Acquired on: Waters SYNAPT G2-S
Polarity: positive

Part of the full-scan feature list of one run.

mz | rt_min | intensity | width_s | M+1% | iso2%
403.0703 | 14.19 | 8.2e2 | 40 | - | -
309.1778 | 14.27 | 7.6e2 | 52 | - | -
184.9928 | 14.39 | 1.4e3 | 248 | - | -
419.0428 | 14.39 | 1.1e3 | 154 | - | -
174.9722 | 14.39 | 7.3e2 | 92 | - | -
156.9619 | 14.47 | 1.0e4 | 288 | - | -
299.0193 | 14.47 | 2.0e3 | 162 | - | -
219.0499 | 14.47 | 1.5e3 | 281 | - | -
205.0343 | 14.53 | 6.8e3 | 301 | - | -
216.9277 | 14.53 | 9.0e2 | 65 | - | -
178.0038 | 14.53 | 7.8e2 | 92 | - | -
170.9773 | 14.61 | 4.9e3 | 284 | - | -
180.9981 | 14.61 | 3.9e3 | 288 | - | -
418.0450 | 14.61 | 1.5e3 | 97 | - | -
265.0347 | 14.61 | 1.3e3 | 203 | - | -
400.0323 | 14.67 | 7.5e2 | 50 | - | -
158.9590 | 14.75 | 9.9e2 | 179 | - | -
401.2388 | 14.81 | 8.0e2 | 40 | - | -
402.0715 | 14.86 | 1.4e3 | 139 | - | -
206.0353 | 14.86 | 1.3e3 | 130 | - | -
307.2018 | 14.86 | 1.0e3 | 154 | - | -
401.0321 | 14.86 | 7.5e2 | 171 | - | -
357.2094 | 14.86 | 7.4e2 | 179 | - | -
279.0108 | 14.94 | 1.8e3 | 174 | - | -
297.0211 | 15.00 | 1.1e4 | 191 | 18 | -
143.0133 | 15.00 | 1.7e3 | 196 | - | -
157.9614 | 15.00 | 1.1e3 | 106 | - | -
283.0117 | 15.00 | 1.0e3 | 44 | - | -
125.1069 | 15.00 | 7.5e2 | 32 | - | -
417.0434 | 15.08 | 4.6e3 | 207 | - | -
374.9976 | 15.08 | 3.2e3 | 191 | 27 | 22
779.4217 | 15.08 | 8.8e2 | 45 | - | -
263.0369 | 15.14 | 1.5e4 | 219 | 17 | -
245.0264 | 15.14 | 2.4e3 | 179 | - | -
228.0889 | 15.14 | 1.3e3 | 231 | - | -
400.0355 | 15.14 | 8.5e2 | 117 | - | -
296.2936 | 15.14 | 7.6e2 | 94 | - | -
281.0476 | 15.22 | 3.0e4 | 264 | 18 | 10
144.9820 | 15.22 | 1.4e3 | 350 | - | -
689.1906 | 15.22 | 1.1e3 | 37 | 31 | -
